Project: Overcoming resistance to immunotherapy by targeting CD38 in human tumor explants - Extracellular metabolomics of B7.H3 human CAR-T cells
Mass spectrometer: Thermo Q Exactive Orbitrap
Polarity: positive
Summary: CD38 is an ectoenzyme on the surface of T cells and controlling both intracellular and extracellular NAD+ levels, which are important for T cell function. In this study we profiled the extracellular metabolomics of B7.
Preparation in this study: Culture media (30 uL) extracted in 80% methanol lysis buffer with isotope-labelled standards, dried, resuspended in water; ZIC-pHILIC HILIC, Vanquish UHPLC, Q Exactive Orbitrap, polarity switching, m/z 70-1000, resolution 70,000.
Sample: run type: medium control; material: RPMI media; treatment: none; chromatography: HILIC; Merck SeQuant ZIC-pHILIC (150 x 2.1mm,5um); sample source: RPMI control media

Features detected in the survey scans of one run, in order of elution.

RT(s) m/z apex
192 313.103 1.2e6
192 234.097 1.1e6
192 176.118 5.8e5
192 218.083 5.5e5
192 132.066 5.1e5
192 377.045 4.5e5
193 246.097 1.4e6
193 528.202 7.3e5
193 150.055 7.2e5
193 230.102 6.8e5
193 238.108 6.4e5
193 319.129 5.4e5
195 216.050 1.1e6
196 98.071 2.2e6
196 126.066 2.0e6
196 144.982 1.6e6
196 253.082 9.6e5
196 146.981 8.0e5
196 235.060 4.9e5
196 165.077 4.5e5
196 379.161 4.5e5
196 229.109 4.4e5
196 218.103 4.0e5
196 169.108 3.6e5
197 245.113 2.4e6
197 166.092 2.0e6
197 290.102 1.4e6
197 254.114 8.1e5
197 257.113 6.8e5
197 200.092 5.5e5
197 198.076 5.4e5
197 130.086 5.3e5
197 74.097 4.8e5
197 276.144 4.7e5
197 157.069 4.4e5
197 164.067 4.3e5
197 214.119 3.8e5
197 125.107 3.6e5
197 203.139 3.6e5
198 280.129 1.7e6
198 196.108 1.4e6
198 172.060 1.4e6
198 253.128 1.3e6
198 266.139 1.1e6
198 270.155 7.9e5
198 195.124 7.3e5
198 244.154 7.2e5
198 172.097 6.0e5
198 152.048 5.7e5
198 340.114 5.2e5
198 277.130 3.9e5
199 112.087 3.5e6
199 140.071 2.4e6
199 137.082 1.5e6
199 163.098 8.5e5
199 150.103 5.8e5
199 232.119 5.1e5
199 272.113 5.1e5
199 256.129 5.0e5
200 188.080 2.7e6
200 111.092 6.5e5
200 126.103 5.5e5
200 165.114 5.2e5
200 328.150 4.6e5
200 212.056 4.6e5
201 197.104 2.2e6
201 246.135 2.1e6
201 205.082 8.3e5
201 327.119 4.0e5
201 450.170 3.9e5
203 266.102 2.0e6
203 165.066 1.9e6
203 170.045 1.8e6
203 194.085 5.4e5
204 232.082 2.7e6
204 288.119 1.8e6
204 302.123 6.4e5
204 438.152 3.5e5
205 187.108 2.1e6
205 185.056 1.0e6
205 327.098 3.8e5
205 321.119 3.7e5
205 275.110 3.6e5
206 474.189 3.7e5
207 326.125 2.3e6
207 272.060 1.4e6
207 301.103 9.8e5
207 430.099 6.3e5
207 255.098 5.7e5
208 88.076 2.8e6
208 194.093 1.9e6
208 343.131 1.7e6
208 216.069 8.6e5
208 239.066 8.3e5
208 120.056 6.5e5
208 325.130 5.9e5
208 217.071 4.7e5
208 285.108 4.5e5
208 277.016 4.3e5
208 255.034 3.9e5
208 342.134 3.6e5
208 309.099 3.6e5
210 154.061 7.1e5
210 112.051 6.0e5
210 152.093 5.2e5
210 160.134 4.7e5
210 154.086 4.7e5
210 368.139 4.3e5
210 314.135 4.0e5
210 251.114 3.7e5
211 193.109 7.0e5
211 184.133 5.9e5
211 185.084 4.9e5
212 144.066 1.8e6
212 158.118 1.2e6
212 289.103 1.1e6
212 233.092 7.1e5
212 274.092 7.0e5
212 286.140 3.8e5
213 242.114 3.5e6
213 109.076 3.1e6
213 377.146 2.6e6
213 207.074 2.3e6
213 201.087 1.8e6
213 265.118 8.5e5
213 234.085 8.2e5
213 268.118 7.9e5
213 186.089 5.3e5
213 286.104 5.2e5
213 205.127 5.0e5
213 120.068 4.7e5
214 150.066 1.7e6
214 218.066 8.4e5
214 224.053 8.0e5
214 142.086 5.8e5
214 144.928 4.2e5
214 326.134 3.8e5
215 128.071 2.3e6
215 142.050 1.9e6
215 138.055 1.8e6
215 85.076 1.2e6
215 256.093 7.2e5
215 120.045 5.3e5
217 137.046 6.0e5
217 328.121 5.2e5
217 310.103 3.6e5
218 187.060 2.7e6
218 245.066 2.0e6
218 169.050 9.5e5
218 166.050 5.7e5
218 114.068 5.5e5
218 156.102 3.9e5
219 139.050 2.4e6
219 170.139 7.5e5
219 110.060 5.3e5
219 138.019 5.1e5
219 238.108 3.6e5
220 182.045 8.5e5
220 235.069 8.5e5
220 378.149 6.5e5
220 116.046 6.4e5
220 248.139 5.5e5
220 73.040 5.3e5
220 258.097 3.8e5
221 274.055 3.0e6
221 153.066 2.5e6
221 101.071 2.1e6
221 98.071 1.8e6
221 145.072 1.8e6
221 137.082 1.7e6
221 97.076 1.5e6
221 118.123 1.3e6
221 195.081 1.2e6
221 151.098 1.1e6
221 128.954 8.4e5
221 117.066 6.9e5
221 115.087 6.5e5
221 139.098 5.2e5
221 145.097 4.6e5
221 131.082 3.8e5
221 129.102 3.7e5
221 125.079 3.6e5
222 121.040 3.6e6
222 199.080 3.5e6
222 384.129 2.5e6
222 179.093 7.6e5
222 362.152 7.6e5
222 229.118 7.3e5
222 149.082 7.0e5
222 175.098 6.2e5
222 102.066 4.6e5
222 142.098 4.4e5
222 130.098 4.0e5
222 231.084 3.9e5
222 96.064 3.8e5
222 178.109 3.7e5
224 170.074 3.6e6
224 170.088 3.0e6
224 346.145 1.8e6
224 86.060 1.0e6
224 283.104 8.5e5
224 118.065 8.3e5
224 286.071 7.9e5
224 170.106 7.5e5
224 273.059 6.8e5
224 170.058 5.4e5
224 106.065 5.2e5
224 214.088 5.1e5
225 172.085 2.8e6
225 151.062 2.7e6
225 170.141 1.1e6
225 193.098 4.7e5
227 99.055 1.9e6
227 198.087 8.6e5
227 235.008 4.7e5
227 434.137 4.5e5
228 170.089 3.1e6
228 131.034 2.4e6
228 307.097 1.3e6
228 162.055 9.8e5
228 152.066 6.0e5
228 247.144 4.3e5
229 124.039 1.2e6
229 357.088 1.1e6
229 137.082 1.1e6
229 230.139 5.6e5
229 385.133 5.2e5
229 338.098 4.9e5
229 269.046 4.2e5
229 376.143 4.0e5
230 150.055 7.8e5
230 75.055 5.9e5
232 237.048 1.2e6
233 118.086 3.6e6
233 168.066 1.8e6
233 209.102 1.2e6
233 196.064 1.2e6
234 170.091 3.6e6
234 234.134 3.1e6
234 249.123 3.0e6
234 216.087 2.7e6
234 244.129 2.7e6
234 155.045 2.6e6
234 197.056 2.0e6
234 357.146 4.9e5
234 213.135 3.9e5
234 203.103 3.8e5
234 287.124 3.7e5
235 186.076 3.0e6
235 127.050 2.4e6
235 144.102 7.4e5
235 220.082 5.0e5
236 272.077 5.3e5
237 174.076 1.8e6
237 343.064 1.0e6
239 190.108 2.3e6
239 214.155 1.8e6
239 197.129 1.6e6
239 296.124 1.5e6
239 343.114 1.5e6
239 85.076 1.4e6
239 180.078 1.1e6
239 338.106 1.1e6
239 116.071 1.1e6
239 310.113 8.6e5
239 335.085 8.3e5
239 271.093 5.6e5
239 170.118 4.9e5
239 214.108 4.1e5
239 312.119 3.6e5
240 215.066 3.3e6
240 337.112 2.6e6
240 381.155 1.1e6
240 175.083 8.3e5
240 243.061 7.3e5
240 335.089 6.8e5
240 197.064 6.2e5
240 395.127 3.6e5
241 137.046 3.6e6
241 490.176 9.0e5
241 114.055 8.7e5
241 325.103 4.1e5
241 335.133 4.0e5
242 196.061 1.7e6
242 297.054 4.8e5
243 301.041 7.7e5
243 212.056 5.1e5
243 214.119 4.8e5
244 229.082 3.2e6
244 257.113 2.3e6
244 230.066 1.8e6
244 213.099 1.3e6
244 214.091 1.2e6
244 151.087 5.7e5
244 410.138 5.7e5
244 180.151 4.5e5
244 186.113 4.3e5
245 252.108 3.5e6
245 231.098 3.0e6
245 241.082 5.6e5
245 291.116 5.1e5
245 257.091 3.9e5
247 258.074 3.9e5
247 283.122 3.9e5
248 154.050 8.4e5
248 283.064 7.2e5
248 72.044 4.1e5
248 304.140 3.6e5
249 403.130 9.7e5
249 160.097 5.0e5
249 404.122 4.7e5
249 336.056 4.6e5
249 260.077 4.4e5
249 430.157 3.9e5
250 162.076 3.7e6
250 120.066 3.5e6
250 112.051 3.3e6
250 114.091 2.7e6
250 254.063 1.6e6
250 226.119 1.6e6
250 228.196 1.2e6
250 206.083 1.2e6
250 194.081 9.8e5
250 140.034 4.7e5
251 85.076 3.6e6
251 284.060 2.7e6
251 258.109 1.5e6
251 98.071 1.5e6
251 148.061 1.4e6
251 228.087 1.3e6
251 158.081 1.0e6
251 140.107 8.8e5
251 444.142 6.7e5
251 87.055 4.6e5
251 367.152 4.0e5
252 181.084 8.9e5
252 147.088 6.4e5
252 217.105 5.7e5
254 86.096 5.9e5
255 227.103 1.2e6
255 158.118 9.3e5
255 445.126 8.2e5
255 472.110 8.1e5
255 367.139 7.8e5
255 327.119 5.0e5
255 489.125 4.9e5
255 471.113 4.6e5
255 75.055 3.8e5
256 368.136 3.1e6
256 386.146 1.7e6
256 180.093 1.1e6
256 100.076 7.5e5
256 255.145 5.2e5
256 391.102 4.3e5
256 271.113 4.3e5
256 385.150 4.1e5
257 481.212 2.1e6
257 302.071 2.1e6
257 298.103 8.3e5
257 224.093 4.5e5
257 180.021 4.4e5
257 203.053 4.2e5
257 275.139 3.7e5
258 532.197 2.0e6
258 440.149 1.1e6
258 224.013 8.3e5
258 490.121 7.9e5
258 408.167 7.9e5
258 307.026 5.8e5
258 164.056 5.0e5
258 484.212 4.5e5
258 301.075 4.4e5
258 180.102 4.1e5
258 327.130 3.9e5
258 277.130 3.7e5
259 146.045 5.1e5
259 331.130 4.0e5
259 369.140 3.6e5
260 122.071 3.4e6
260 136.087 3.1e6
260 154.098 3.1e6
260 179.093 2.8e6
260 163.098 2.7e6
260 152.082 2.5e6
260 125.082 2.4e6
260 193.109 2.3e6
260 149.082 2.0e6
260 167.093 2.0e6
260 170.093 1.9e6
260 139.098 1.9e6
260 145.097 1.9e6
260 127.087 1.8e6
260 175.098 1.8e6
260 168.113 1.8e6
260 181.109 1.8e6
260 156.077 1.8e6
260 164.093 1.8e6
260 206.103 1.7e6
260 207.124 1.7e6
260 123.067 1.6e6
